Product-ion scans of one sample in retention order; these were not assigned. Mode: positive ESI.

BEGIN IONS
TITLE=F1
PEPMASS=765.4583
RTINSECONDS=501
765.4581 45
763.4990 6
516.2639 3
515.2591 7
492.2580 2
491.2587 7
428.3678 3
321.3025 3
185.0572 5
184.0546 100
END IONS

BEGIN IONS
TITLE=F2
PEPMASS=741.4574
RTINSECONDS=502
741.4573 100
739.5541 6
739.4941 4
739.4542 4
738.5533 8
682.5106 2
681.4847 4
614.5577 4
613.5542 8
559.4368 2
555.5012 4
493.2735 12
492.2602 3
491.2595 9
490.2441 2
489.2457 7
434.3279 2
428.3691 3
321.3062 2
313.2652 7
307.2174 4
184.0544 91
177.1079 2
159.0940 2
149.0761 2
147.0964 2
132.0784 2
104.0804 4
END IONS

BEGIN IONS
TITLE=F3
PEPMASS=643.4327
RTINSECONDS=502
643.4334 100
641.5128 5
641.4181 67
640.5164 8
640.4056 8
520.5041 8
502.4922 8
500.4766 5
390.1900 5
389.1960 3
388.1975 20
359.2104 6
358.2005 4
357.1950 17
356.1843 4
355.1794 9
342.2048 4
341.1990 26
339.1853 9
328.2543 7
328.1893 4
327.2190 5
326.2081 3
325.2043 9
313.1684 4
311.1872 4
264.2554 8
121.0780 4
END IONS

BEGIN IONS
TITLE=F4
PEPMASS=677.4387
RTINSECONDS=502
677.4388 43
675.4277 52
674.4457 22
507.2679 15
373.1904 20
372.1758 8
371.1728 29
367.2165 46
360.2155 21
359.2104 60
357.1942 29
355.1817 14
344.2214 10
343.2136 52
342.2039 29
341.2001 100
339.1843 23
327.2220 9
327.1818 7
325.2032 7
325.1378 7
317.1594 10
307.1936 17
299.1514 7
191.0860 11
175.0921 13
159.0964 7
145.0784 7
END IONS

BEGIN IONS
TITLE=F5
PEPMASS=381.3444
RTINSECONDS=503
381.3447 61
255.1962 13
213.1478 18
199.1308 18
185.1140 15
173.1122 25
161.1127 20
159.0959 92
157.0802 28
149.1092 12
147.0950 49
146.0820 14
145.0790 100
143.0626 14
135.0930 15
133.0776 50
131.0620 33
123.0910 11
121.0769 12
119.0598 15
117.0454 15
109.0748 22
107.0592 19
105.0432 38
95.0579 33
93.0416 11
91.0267 11
81.0409 10
END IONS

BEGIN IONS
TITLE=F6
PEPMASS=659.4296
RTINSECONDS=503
659.4291 95
657.4172 100
656.4218 19
375.2068 8
373.1895 16
372.1796 11
371.2094 20
371.1744 32
359.2130 13
357.1951 35
356.1841 13
355.1800 52
343.2145 15
342.2037 21
341.1988 99
340.1874 16
339.1841 58
327.1843 18
325.2033 14
309.1723 7
267.1981 16
211.1311 10
183.0975 7
171.0959 7
159.0964 11
147.0950 11
145.0783 8
133.0770 8
END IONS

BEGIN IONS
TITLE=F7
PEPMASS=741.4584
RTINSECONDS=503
741.4576 100
739.5542 1
739.4949 1
739.4538 1
738.5360 1
682.4862 1
681.4805 2
614.5613 1
613.5557 2
494.2761 2
493.2740 14
491.2549 2
490.2474 5
489.2420 15
467.2623 1
428.3681 1
359.2896 1
313.2627 2
309.2299 1
305.2001 1
185.0578 1
184.0544 32
177.1075 1
159.0960 1
149.1105 1
133.0795 1
121.0755 1
104.0805 1
END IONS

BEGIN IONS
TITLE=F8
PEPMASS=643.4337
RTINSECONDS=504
643.4338 100
641.5203 2
641.4186 35
640.5184 4
640.4119 4
520.5074 3
502.4980 4
389.1988 3
388.1972 8
359.2115 3
358.2020 2
357.1952 12
356.2156 2
356.1843 3
355.2163 2
355.1798 7
343.2117 2
342.2045 2
341.2002 11
339.1823 3
329.2572 3
328.2542 6
327.2199 2
326.2091 2
325.2041 6
264.2543 2
147.0956 2
107.0598 2
END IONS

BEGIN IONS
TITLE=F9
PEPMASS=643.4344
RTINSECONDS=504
643.4328 100
641.4177 38
640.5152 3
640.4047 3
520.5063 3
502.4963 2
500.4800 2
390.1979 2
388.1967 7
359.2076 2
358.1982 2
357.1947 12
356.1852 2
355.2163 2
355.1801 9
343.2125 2
342.2019 3
341.1993 11
340.1907 2
339.1833 4
328.2534 4
327.2187 4
326.2082 2
325.2047 6
309.2066 2
264.2556 3
161.1117 2
107.0595 2
END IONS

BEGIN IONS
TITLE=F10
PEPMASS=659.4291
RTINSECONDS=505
659.4283 83
657.4315 100
656.5334 5
656.4442 9
656.3996 9
375.2045 6
374.1974 5
373.1919 14
372.1812 7
371.1743 35
359.2107 13
358.1960 6
357.1951 22
356.1868 11
355.1794 41
343.2137 16
342.2040 18
341.1992 63
340.1880 12
339.1847 22
327.2154 6
327.1836 14
325.2066 9
323.1888 6
311.1833 5
310.1757 4
299.1498 5
145.0794 5
END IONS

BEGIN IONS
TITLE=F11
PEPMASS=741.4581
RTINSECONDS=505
741.4588 37
739.4958 3
738.5549 5
738.4840 2
681.4843 4
614.5607 4
613.5527 9
493.2731 3
489.2421 5
428.3684 3
355.1773 3
313.2641 4
185.0594 5
184.0547 100
124.9759 2
END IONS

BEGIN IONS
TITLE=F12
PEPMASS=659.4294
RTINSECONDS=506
659.4289 82
657.4458 100
656.4180 10
573.3547 4
375.2058 6
373.1910 11
372.1786 5
371.2104 8
371.1752 26
359.2096 12
358.1991 5
357.1942 19
356.1839 8
355.1804 28
343.2156 9
343.1779 4
342.2038 12
341.1991 52
340.1899 9
339.1827 27
333.2361 5
327.2174 12
327.1826 8
326.2097 5
325.2036 13
323.1837 4
311.1827 5
310.1775 5
END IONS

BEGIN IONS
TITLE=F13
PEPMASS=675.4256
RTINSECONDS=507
675.4295 69
673.4418 100
672.4433 18
659.4301 8
389.1831 8
387.1708 28
373.1889 15
372.1775 18
371.1751 44
369.1620 8
360.2143 12
359.2104 58
357.1949 26
356.1874 29
355.2114 16
355.1797 24
343.2142 20
343.1787 14
342.2047 12
341.1985 56
340.1875 9
339.1835 29
327.2201 26
327.1827 9
325.2031 12
325.1321 9
317.1620 36
301.1679 8
END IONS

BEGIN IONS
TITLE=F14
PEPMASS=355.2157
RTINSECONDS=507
355.2152 100
353.1976 3
353.1606 5
327.1918 2
187.0911 3
171.0954 3
168.9972 2
154.0741 2
145.0788 4
133.0790 4
121.0768 3
109.0760 3
107.0596 3
END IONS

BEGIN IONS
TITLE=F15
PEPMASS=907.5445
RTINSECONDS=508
907.5450 100
851.5579 1
745.4906 1
698.4221 1
661.3753 1
660.3667 3
659.3658 7
652.3021 1
651.3001 3
497.3071 1
313.2634 1
184.0551 1
104.0800 1
END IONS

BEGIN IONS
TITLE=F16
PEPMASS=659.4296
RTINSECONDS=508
659.4312 93
657.4425 100
656.5323 7
656.4134 19
375.2031 6
373.1918 13
371.1757 17
370.1995 8
359.2100 13
358.1995 8
357.1953 34
356.1850 13
355.2149 19
355.1809 35
353.1658 7
343.2123 15
343.1832 8
342.2033 10
341.2006 58
340.1867 17
339.1825 37
338.1724 6
327.2209 15
327.1837 7
325.2012 11
323.1867 7
309.1714 9
179.0860 6
END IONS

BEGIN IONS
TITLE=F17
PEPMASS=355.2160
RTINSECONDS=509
355.2159 100
231.0826 3
199.0899 3
185.1120 3
184.0661 3
159.0976 3
145.0806 3
109.0739 4
105.0416 3
END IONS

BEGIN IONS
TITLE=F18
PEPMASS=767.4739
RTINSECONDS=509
767.4738 100
764.5673 1
518.2787 3
517.2733 10
492.2624 4
491.2591 15
489.2439 1
428.3691 2
333.2322 1
321.3059 2
185.0590 3
184.0546 64
135.0937 1
104.0804 1
END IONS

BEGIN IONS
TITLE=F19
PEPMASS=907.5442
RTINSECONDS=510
907.5443 100
905.6040 4
905.5590 4
904.5660 4
769.4805 9
768.4796 17
767.4730 31
698.4328 6
660.3639 3
655.3242 3
651.2938 4
605.3375 3
593.4051 3
590.3984 3
538.5179 4
491.2615 3
343.1778 3
339.1831 6
333.2303 3
313.2652 4
311.2422 4
207.9825 3
197.1120 4
184.0554 9
175.1283 3
147.0961 3
135.0938 3
104.0814 13
END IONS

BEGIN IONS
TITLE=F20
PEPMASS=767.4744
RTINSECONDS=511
767.4739 100
764.5825 1
519.2850 1
518.2791 4
517.2739 12
495.2927 1
493.2652 1
492.2617 5
491.2581 18
469.2777 1
428.3680 1
333.2344 3
331.2175 1
321.3060 1
307.2164 2
243.0710 1
185.0580 2
185.0229 1
184.0547 31
161.1126 1
159.0957 1
145.0786 1
135.0930 1
133.0776 1
121.0778 1
119.0610 1
107.0593 1
END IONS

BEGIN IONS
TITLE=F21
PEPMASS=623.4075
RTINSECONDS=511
623.4070 18
621.4162 4
559.0133 3
558.0139 19
541.0051 6
540.0036 56
478.9799 3
477.9861 27
475.9894 9
457.9816 3
455.9828 11
415.9651 6
413.9719 8
393.9637 11
355.1800 5
353.9478 3
351.9522 4
339.1820 5
338.1730 8
337.1674 25
333.9394 3
331.9448 7
310.2114 22
309.2084 100
290.9156 3
289.9315 3
END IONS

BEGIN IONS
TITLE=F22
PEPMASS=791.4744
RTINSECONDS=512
791.4744 100
789.5678 1
789.5222 2
772.5716 1
732.5051 1
731.5043 2
629.4163 1
518.2793 4
517.2738 14
516.2625 5
515.2589 16
334.2388 1
333.2312 1
243.0682 2
185.0581 1
184.0549 30
161.1111 1
132.0772 1
127.0152 1
104.0806 3
END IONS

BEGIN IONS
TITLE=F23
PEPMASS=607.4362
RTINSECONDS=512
607.4329 100
605.4255 26
605.3764 28
333.2331 72
331.2148 30
325.2065 23
324.1915 24
323.1878 79
257.1747 43
241.1791 29
215.1628 26
213.1468 35
199.1299 30
185.1142 27
173.1120 41
171.0977 32
161.1118 72
159.0968 41
149.1097 28
147.0949 27
145.0791 43
135.0937 25
133.0782 51
131.0614 36
121.0774 31
119.0601 38
107.0586 30
95.0586 24
END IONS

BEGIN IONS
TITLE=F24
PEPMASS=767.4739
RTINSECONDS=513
767.4730 41
764.5739 2
517.2739 6
492.2612 2
491.2578 8
321.3050 3
185.0578 5
184.0546 100
124.9758 2
104.0799 3
END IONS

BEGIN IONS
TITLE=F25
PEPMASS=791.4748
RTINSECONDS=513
791.4741 37
789.5657 4
788.5687 4
772.5715 2
732.4991 2
731.5033 4
517.2717 5
515.2618 6
309.2070 3
184.0547 100
132.0774 3
104.0805 6
END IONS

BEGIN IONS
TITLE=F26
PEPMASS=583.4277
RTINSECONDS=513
565.4023 41
537.4052 46
269.2117 95
267.1986 45
227.1626 40
213.1464 40
211.1308 46
199.1320 42
197.1156 57
187.1308 47
185.1131 47
183.0990 54
175.1293 45
173.1121 95
171.0971 43
161.1108 92
159.0960 85
157.0796 46
147.0952 100
145.0794 74
135.0931 56
133.0773 63
131.0611 40
121.0764 74
119.0615 45
109.0745 41
107.0598 67
105.0436 39
END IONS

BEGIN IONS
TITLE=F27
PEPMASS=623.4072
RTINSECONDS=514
623.4075 6
558.0157 3
540.0035 10
477.9846 4
475.9917 2
393.9644 2
338.1718 5
337.1680 17
311.2147 2
310.2116 24
309.2083 100
END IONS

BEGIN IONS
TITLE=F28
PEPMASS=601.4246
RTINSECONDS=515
601.4257 77
599.5053 59
598.5026 98
583.4121 70
555.4198 48
269.2146 52
213.1472 45
201.1456 42
199.1305 59
187.1297 54
185.1136 44
175.1289 60
173.1129 76
171.0970 63
161.1125 73
159.0953 100
157.0809 42
149.1103 49
147.0946 88
145.0789 87
135.0929 81
133.0773 74
131.0618 55
121.0768 94
119.0604 67
109.0750 50
107.0591 76
95.0578 59
END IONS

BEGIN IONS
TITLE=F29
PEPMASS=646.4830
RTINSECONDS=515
644.5474 11
644.4312 61
643.5485 27
643.4355 100
584.3896 11
520.5068 13
502.4958 15
390.2129 9
359.2084 9
357.1986 19
343.2149 29
342.2007 11
341.1995 23
339.1839 9
329.2577 37
328.2559 25
327.2204 11
325.2039 11
269.2133 11
264.2554 13
185.1141 10
175.1284 10
159.0968 10
145.0782 11
135.0939 11
133.0777 11
121.0762 13
107.0592 15
END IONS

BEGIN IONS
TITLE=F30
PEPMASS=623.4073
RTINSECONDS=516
623.4073 6
558.0144 6
540.0040 19
477.9841 7
475.9902 4
455.9811 4
415.9659 2
413.9697 3
393.9639 4
338.1720 5
337.1675 16
331.9445 3
311.2150 2
310.2116 22
309.2082 100
END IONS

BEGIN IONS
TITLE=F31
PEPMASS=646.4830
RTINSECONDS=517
644.5500 11
644.4354 77
643.5494 31
643.4348 100
584.3893 4
522.5192 6
521.5109 6
520.5031 12
518.4926 7
503.4977 4
502.4960 10
500.4839 7
390.2136 5
359.2056 8
357.1971 18
343.2126 10
342.2040 7
341.1999 22
329.2571 9
328.2526 8
327.2211 9
325.2051 8
280.2526 7
264.2550 8
159.0954 6
157.0810 4
147.0956 6
133.0784 4
END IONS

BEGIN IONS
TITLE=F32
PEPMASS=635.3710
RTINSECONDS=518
635.3732 3
355.1790 2
340.1860 2
339.1834 10
338.1718 4
337.1687 18
323.1797 2
322.1761 22
321.1723 100
END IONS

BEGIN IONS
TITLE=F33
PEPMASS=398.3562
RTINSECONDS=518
161.1169 3
160.1124 43
143.1031 6
142.1003 100
72.0132 11
END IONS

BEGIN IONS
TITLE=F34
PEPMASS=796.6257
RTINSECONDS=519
796.6243 7
794.4929 15
793.4899 26
518.2780 2
517.2742 6
185.0578 6
184.0547 100
END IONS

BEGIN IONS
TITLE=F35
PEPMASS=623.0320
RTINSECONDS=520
623.0315 100
621.3038 4
558.0135 23
541.0057 10
540.0042 77
477.9857 29
475.9884 14
457.9793 5
455.9816 16
415.9658 10
413.9695 9
393.9651 17
351.9541 6
339.1806 5
338.1765 10
337.1671 6
331.9443 5
325.2024 6
310.2147 11
309.2091 20
297.1958 6
289.9322 5
133.0785 4
END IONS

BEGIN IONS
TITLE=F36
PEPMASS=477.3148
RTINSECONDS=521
477.3154 100
475.3619 5
474.3448 3
418.2888 4
417.2917 11
366.1921 5
365.1841 29
354.3309 2
306.1701 2
305.1570 10
253.0546 3
251.0340 2
189.0577 2
184.0523 5
172.0469 2
171.0451 45
165.0695 4
154.0365 6
153.0336 61
147.1033 2
137.0705 2
136.0244 2
135.0215 8
133.0783 2
129.0455 1
125.0363 13
124.9754 2
107.0224 3
END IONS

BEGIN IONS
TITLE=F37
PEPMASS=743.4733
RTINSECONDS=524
743.4732 100
740.5526 1
561.4518 1
495.2875 2
494.2778 3
493.2741 13
492.2643 4
491.2583 13
428.3683 2
313.2637 1
309.2313 3
185.0574 3
184.0547 55
END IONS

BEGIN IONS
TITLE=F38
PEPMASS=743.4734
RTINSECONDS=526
743.4730 28
740.5591 3
495.2878 2
493.2746 2
491.2584 3
428.3687 3
185.0567 5
184.0544 100
104.0806 3
END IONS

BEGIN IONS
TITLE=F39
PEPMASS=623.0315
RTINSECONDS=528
623.0318 100
621.4272 6
558.0156 28
541.0095 9
540.0042 82
478.9832 5
477.9845 32
475.9906 17
457.9781 5
455.9824 13
415.9662 12
413.9703 10
393.9635 16
353.9481 4
351.9509 7
338.1772 4
337.1671 4
333.9396 4
331.9452 7
324.1937 4
323.1881 8
309.2087 14
297.1931 4
289.9318 5
END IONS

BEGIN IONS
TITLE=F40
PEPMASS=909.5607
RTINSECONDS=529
909.5605 100
907.5966 1
893.6403 1
892.6335 1
747.5057 1
661.3712 1
660.3656 2
659.3640 6
654.3207 1
653.3120 2
313.2642 1
104.0806 1
END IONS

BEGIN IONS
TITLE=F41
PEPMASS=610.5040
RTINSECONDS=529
610.5037 100
608.4017 3
607.4017 4
595.4313 3
581.4184 3
567.3991 6
371.1746 4
358.2009 4
357.1957 16
355.1798 6
341.2007 7
326.2120 5
325.2055 4
325.1670 4
311.1505 9
296.1837 8
295.1788 33
257.2331 4
239.2224 5
193.1407 16
175.1292 6
165.1440 4
151.1262 9
149.1112 3
144.0799 4
109.0751 6
95.0582 5
84.9996 13
END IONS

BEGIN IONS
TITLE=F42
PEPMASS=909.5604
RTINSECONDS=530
909.5605 100
893.6414 2
892.6294 1
748.5047 1
747.4984 1
661.3646 1
660.3643 2
659.3651 8
654.3140 1
653.3149 3
589.3830 1
497.3079 1
347.0843 1
314.2656 1
313.2606 1
184.0534 1
132.0776 1
104.0806 2
END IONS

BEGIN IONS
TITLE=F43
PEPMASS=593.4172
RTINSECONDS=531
593.4235 35
591.3978 51
590.3889 91
589.3788 4
576.4066 7
575.4047 9
493.3167 5
492.3132 31
491.3107 100
463.3118 7
341.1991 15
339.1846 6
311.1860 6
309.2077 5
308.1987 6
307.1755 6
293.1979 4
289.1689 5
205.0649 10
187.1276 4
173.1138 4
161.1120 4
159.0961 6
147.0944 5
145.0788 4
133.0765 6
121.0755 5
107.0591 4
END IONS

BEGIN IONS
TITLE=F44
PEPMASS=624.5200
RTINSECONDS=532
624.5199 28
622.5045 5
622.0289 100
558.0161 4
540.0037 13
477.9846 5
475.9895 3
455.9817 3
415.9651 2
393.9633 3
207.1574 4
165.1434 3
84.9993 3
END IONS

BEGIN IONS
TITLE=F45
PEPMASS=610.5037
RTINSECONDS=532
610.5044 100
607.4001 4
357.1951 10
355.1790 3
341.1989 3
326.2097 5
325.2040 7
323.1886 5
298.1984 9
297.1951 50
296.1818 8
295.1791 39
275.2469 4
257.2339 13
239.2221 9
195.1564 16
193.1408 15
177.1440 10
175.1292 4
165.1438 4
151.1270 6
144.0793 10
123.0929 5
121.0763 4
109.0748 7
97.0733 4
95.0579 8
84.9994 35
END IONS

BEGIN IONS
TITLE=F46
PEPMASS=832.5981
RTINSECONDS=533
832.5978 86
830.6400 12
829.6461 23
828.6364 8
815.5899 11
814.5886 11
788.5573 13
787.5566 56
786.5530 100
769.4979 5
748.5336 5
747.5271 21
746.5248 40
706.4987 4
705.5112 8
704.5123 5
665.4847 6
664.4792 16
625.4506 4
624.4471 9
545.3808 4
544.3832 5
472.3571 6
348.1539 8
184.0546 24
178.0875 4
132.0782 26
104.0803 29
END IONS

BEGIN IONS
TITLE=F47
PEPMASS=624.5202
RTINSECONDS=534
624.5193 83
622.5040 5
622.0289 100
558.0137 4
540.0030 13
477.9865 4
475.9913 2
455.9832 2
393.9630 2
309.1950 4
262.2400 2
257.2343 2
207.1571 11
189.1452 4
165.1434 9
163.1278 2
144.0797 3
109.0751 3
95.0577 3
84.9993 7
END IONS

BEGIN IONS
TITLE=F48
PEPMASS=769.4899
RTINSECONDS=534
769.4894 100
766.5807 2
518.2770 4
517.2744 15
494.2776 4
493.2732 12
361.2705 1
321.3058 3
185.0573 3
184.0546 66
END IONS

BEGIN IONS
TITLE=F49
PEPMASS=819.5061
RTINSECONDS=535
819.5065 63
817.6049 65
816.6006 100
800.5971 8
799.5950 19
798.5903 31
761.5410 9
760.5367 25
759.5323 62
758.5153 2
757.5186 5
687.4909 3
637.5466 2
636.5439 7
635.5381 18
614.5645 2
613.5574 8
544.2902 2
543.2945 4
518.2761 3
517.2760 9
185.0578 5
184.0544 66
146.9597 18
133.0804 2
132.0781 11
104.0802 19
86.0674 5
END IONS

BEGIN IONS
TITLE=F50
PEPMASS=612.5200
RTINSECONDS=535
612.5197 100
610.5032 7
357.1960 1
356.2711 2
298.1984 4
297.1950 24
295.1795 3
275.2447 1
258.2374 1
257.2343 4
239.2223 4
196.1607 1
195.1566 7
193.1417 1
178.1487 1
177.1445 6
171.0455 1
153.1426 1
144.0797 4
135.0940 1
123.0930 1
121.0765 1
111.0914 1
109.0753 1
97.0738 2
95.0574 1
86.0035 1
84.9996 15
END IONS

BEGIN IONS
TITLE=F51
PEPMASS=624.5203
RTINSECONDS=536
624.5203 100
622.5044 5
622.0292 100
558.0162 4
540.0039 13
477.9855 5
475.9899 3
393.9646 3
309.1975 5
262.2400 5
257.2348 3
208.1610 2
207.1570 13
189.1451 6
165.1436 11
163.1278 3
144.0795 4
109.0753 5
95.0581 4
84.9993 7
END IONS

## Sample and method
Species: Sarcophyton glaucum
Mass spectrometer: maXis
Extract: dichloromethane-methanol (1:1)
Setting: marine, 5-30 m depth
Material: soft coral, dried
Method: C18 reverse phase, ESI positive, maXis
Title: Indonesian Marine Soft Coral in Sabang Island 2020
